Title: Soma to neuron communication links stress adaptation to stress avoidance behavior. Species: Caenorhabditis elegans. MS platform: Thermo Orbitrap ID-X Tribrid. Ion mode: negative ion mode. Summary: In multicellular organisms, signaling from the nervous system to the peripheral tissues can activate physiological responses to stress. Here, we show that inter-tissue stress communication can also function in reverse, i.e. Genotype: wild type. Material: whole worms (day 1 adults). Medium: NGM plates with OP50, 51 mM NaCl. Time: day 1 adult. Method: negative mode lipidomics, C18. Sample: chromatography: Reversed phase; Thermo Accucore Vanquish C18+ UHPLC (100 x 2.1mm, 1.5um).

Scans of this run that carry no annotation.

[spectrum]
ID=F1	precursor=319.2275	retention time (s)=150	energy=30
# Product m/z|rel_int (%)
59.0138|100
59.9649|21
224.1330|23
259.1571|26
319.2301|53

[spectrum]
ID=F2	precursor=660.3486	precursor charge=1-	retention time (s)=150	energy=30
# Product m/z|rel_int (%)
82.6742|8
90.4267|7
141.0166|100

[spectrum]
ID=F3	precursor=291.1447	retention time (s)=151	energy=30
# Product m/z|rel_int (%)
53.4446|36
59.0139|100
88.4952|37
96.6704|38
99.6210|35
122.8369|33
159.6226|37
174.7235|40

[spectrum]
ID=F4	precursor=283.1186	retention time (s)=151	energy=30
# Product m/z|rel_int (%)
83.0504|100

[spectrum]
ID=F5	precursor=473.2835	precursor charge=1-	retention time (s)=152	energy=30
# Product m/z|rel_int (%)
59.0138|31
121.0870|6
322.3894|6
405.1723|6
473.2818|100

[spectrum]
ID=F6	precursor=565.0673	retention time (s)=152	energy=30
# Product m/z|rel_int (%)
279.2329|100
280.2343|38
293.8954|36
346.8910|38
490.3126|38
504.3078|44

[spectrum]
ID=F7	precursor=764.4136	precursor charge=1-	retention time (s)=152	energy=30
# Product m/z|rel_int (%)
83.0504|100
110.2275|51
157.7137|60
173.7212|54
181.0880|100
190.3393|59

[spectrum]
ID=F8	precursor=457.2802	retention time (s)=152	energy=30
# Product m/z|rel_int (%)
59.0139|100
157.8743|35
238.1058|34
307.7318|36
445.9490|44

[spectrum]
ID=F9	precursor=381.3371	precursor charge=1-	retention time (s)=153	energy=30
# Product m/z|rel_int (%)
58.9944|11
61.0727|12
64.0813|10
121.0298|17
130.9483|10
217.0031|26
290.1505|11
298.8884|12
348.0680|12
381.3416|100

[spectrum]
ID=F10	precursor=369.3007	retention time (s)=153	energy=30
# Product m/z|rel_int (%)
56.0532|19
59.0139|46
67.9663|17
90.0731|19
90.0919|18
93.9781|17
148.0687|18
183.1151|17
241.1481|17
288.7766|20
369.3060|100

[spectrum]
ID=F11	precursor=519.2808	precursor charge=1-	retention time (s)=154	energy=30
# Product m/z|rel_int (%)
61.9885|44
78.1320|19
141.8087|22
241.2186|100
277.5573|22
340.5485|23
438.2651|48

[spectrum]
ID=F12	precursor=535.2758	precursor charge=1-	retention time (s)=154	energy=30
# Product m/z|rel_int (%)
57.0346|64
59.0138|100
61.9884|46
113.0614|65

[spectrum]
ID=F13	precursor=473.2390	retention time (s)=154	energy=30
# Product m/z|rel_int (%)
53.0155|17
59.0139|100
87.0090|32

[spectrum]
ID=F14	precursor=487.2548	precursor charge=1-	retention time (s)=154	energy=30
# Product m/z|rel_int (%)
59.0139|100
86.9355|46
96.9676|43
107.9099|42
177.0952|50
325.9965|49
347.0701|49
459.4815|43

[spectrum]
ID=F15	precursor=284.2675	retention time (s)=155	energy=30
# Product m/z|rel_int (%)
129.0343|10
169.1634|11
284.2674|100

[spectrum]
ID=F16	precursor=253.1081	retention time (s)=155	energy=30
# Product m/z|rel_int (%)
171.1027|20
175.8893|15
209.1544|100
232.1214|16

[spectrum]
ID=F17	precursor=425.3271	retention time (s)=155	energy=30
# Product m/z|rel_int (%)
61.9881|27
77.0855|21
255.8346|20
369.7346|24
401.9985|20
425.3275|100

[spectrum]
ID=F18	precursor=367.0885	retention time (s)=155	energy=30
# Product m/z|rel_int (%)
86.0129|31
312.1927|32
367.0886|100

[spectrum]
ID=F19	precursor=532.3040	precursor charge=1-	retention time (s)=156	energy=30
# Product m/z|rel_int (%)
61.9884|100
67.9932|35
87.0085|48
128.0749|32
145.1829|32
152.9958|80
229.1278|35
276.2583|33
281.2497|60
337.1442|37

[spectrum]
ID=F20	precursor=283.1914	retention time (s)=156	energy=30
# Product m/z|rel_int (%)
57.0344|66
59.0138|67
61.9708|39
134.8877|48
283.1917|100

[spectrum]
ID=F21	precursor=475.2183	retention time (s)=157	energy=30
# Product m/z|rel_int (%)
59.0139|42
242.7346|14
279.2322|100

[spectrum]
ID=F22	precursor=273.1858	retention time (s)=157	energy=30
# Product m/z|rel_int (%)
59.0139|81
87.0088|64
175.1496|31
213.0772|100
229.1975|36

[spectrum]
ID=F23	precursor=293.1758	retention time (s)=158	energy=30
# Product m/z|rel_int (%)
63.6054|83
101.5927|100
133.7336|85
232.7792|98

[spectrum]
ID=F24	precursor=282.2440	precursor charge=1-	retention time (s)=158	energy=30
# Product m/z|rel_int (%)
83.0506|48
147.1299|43
176.1445|52
216.7582|43
280.2288|100

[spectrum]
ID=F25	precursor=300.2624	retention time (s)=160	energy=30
# Product m/z|rel_int (%)
59.0139|10
87.0086|7
108.0576|8
300.2628|100

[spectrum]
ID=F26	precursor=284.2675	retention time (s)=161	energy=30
# Product m/z|rel_int (%)
56.0033|7
59.0138|12
153.0446|7
284.2679|100

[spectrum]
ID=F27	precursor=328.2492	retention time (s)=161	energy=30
# Product m/z|rel_int (%)
59.0138|100
87.0087|66
142.1465|39

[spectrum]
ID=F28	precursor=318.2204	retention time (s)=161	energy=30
# Product m/z|rel_int (%)
59.0139|100
91.6983|20
91.7870|19
105.3447|22
145.2139|21
235.9742|55
247.4238|23

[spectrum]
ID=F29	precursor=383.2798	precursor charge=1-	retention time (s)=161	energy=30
# Product m/z|rel_int (%)
56.0550|59
85.0765|54
142.0426|53
275.2904|51
339.2360|56
383.2765|100

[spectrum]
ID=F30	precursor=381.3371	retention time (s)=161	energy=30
# Product m/z|rel_int (%)
61.8959|10
66.9508|10
121.0299|13
187.1058|10
217.0029|20
247.9104|14
299.2586|26
381.3401|100

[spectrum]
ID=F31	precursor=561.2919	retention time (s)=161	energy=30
# Product m/z|rel_int (%)
59.9773|70
61.9885|100
65.9663|70
72.9445|75
74.0625|64
74.9585|65
83.9238|66
85.0285|77
107.9318|74
107.9526|71
109.0921|73
125.0747|68
171.8807|77
217.0977|75
219.1729|74
235.8784|70
269.1223|67
278.9900|65
281.1738|71
303.9394|74
321.6639|71
386.8513|75
450.1714|82
456.9944|73
461.1541|67
494.8340|66
537.4686|70
558.3710|69

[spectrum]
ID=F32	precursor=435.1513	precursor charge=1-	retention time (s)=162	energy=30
# Product m/z|rel_int (%)
57.0346|5
59.0139|8
157.8069|5
325.2453|5
435.1516|100

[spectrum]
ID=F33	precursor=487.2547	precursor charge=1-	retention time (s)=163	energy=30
# Product m/z|rel_int (%)
59.0141|35
61.9885|36
63.0442|30
87.0093|44
107.0648|30
112.9855|45
177.0963|100

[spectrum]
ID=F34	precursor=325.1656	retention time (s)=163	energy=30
# Product m/z|rel_int (%)
65.9896|69
81.9351|72
181.8127|100
290.7620|61

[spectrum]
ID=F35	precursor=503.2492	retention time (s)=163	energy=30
# Product m/z|rel_int (%)
59.0140|42
115.1459|15
279.2331|90
305.2506|29
306.2533|100
317.7260|17
327.0114|15
461.6622|16

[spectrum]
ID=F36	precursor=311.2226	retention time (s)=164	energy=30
# Product m/z|rel_int (%)
127.7855|34
311.2221|100

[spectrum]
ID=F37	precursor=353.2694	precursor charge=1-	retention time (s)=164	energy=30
# Product m/z|rel_int (%)
59.0138|81
59.9029|50
61.9880|52
120.1614|51
176.1544|52
327.1674|53
350.3918|51
353.2661|100

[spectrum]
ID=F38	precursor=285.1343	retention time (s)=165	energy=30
# Product m/z|rel_int (%)
59.0139|100
285.1339|41

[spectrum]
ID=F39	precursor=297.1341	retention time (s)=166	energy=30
# Product m/z|rel_int (%)
297.1320|2
297.2088|3
297.2435|100
297.2777|3

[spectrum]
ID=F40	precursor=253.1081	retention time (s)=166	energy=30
# Product m/z|rel_int (%)
64.9092|21
71.0910|19
77.8930|19
85.0642|17
206.8086|20
209.1540|100

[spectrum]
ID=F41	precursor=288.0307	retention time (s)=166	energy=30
# Product m/z|rel_int (%)
59.0138|100
203.9741|14
227.9736|11
278.1855|6

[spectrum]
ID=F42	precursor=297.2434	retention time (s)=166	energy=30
# Product m/z|rel_int (%)
221.0577|2
297.2434|100

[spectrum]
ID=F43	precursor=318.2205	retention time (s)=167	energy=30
# Product m/z|rel_int (%)
53.7196|22
59.0139|100
97.0668|24
212.4930|29
235.9741|71

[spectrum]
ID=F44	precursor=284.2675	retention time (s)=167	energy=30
# Product m/z|rel_int (%)
55.9240|11
100.9504|12
127.9972|11
284.2683|100

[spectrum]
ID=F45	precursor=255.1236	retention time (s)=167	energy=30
# Product m/z|rel_int (%)
64.9623|53
255.1234|100

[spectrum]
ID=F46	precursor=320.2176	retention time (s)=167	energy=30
# Product m/z|rel_int (%)
50.3687|51
59.0141|100
76.5104|64
87.4047|58
98.5232|53
102.9120|55
115.2319|52
127.2632|53
130.0201|52

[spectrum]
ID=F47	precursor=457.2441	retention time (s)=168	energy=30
# Product m/z|rel_int (%)
59.0139|100
60.0866|20
78.9186|94
80.9170|63
260.9601|17
318.1230|17

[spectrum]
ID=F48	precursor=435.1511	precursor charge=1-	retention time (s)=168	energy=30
# Product m/z|rel_int (%)
59.0139|15
97.0661|2
419.1191|6
435.1515|100

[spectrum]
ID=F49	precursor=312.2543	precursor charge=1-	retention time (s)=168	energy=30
# Product m/z|rel_int (%)
51.0308|62
59.0139|65
70.0294|100
104.8697|46
249.2196|57
251.0557|50
268.0815|53

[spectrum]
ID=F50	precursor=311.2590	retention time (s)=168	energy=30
# Product m/z|rel_int (%)
251.8252|13
252.1493|17
311.2610|100

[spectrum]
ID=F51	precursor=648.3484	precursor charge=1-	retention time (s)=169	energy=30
# Product m/z|rel_int (%)
87.0095|7
129.9572|6
141.0167|100
231.2948|7
241.8315|7
320.9690|8
603.7736|6
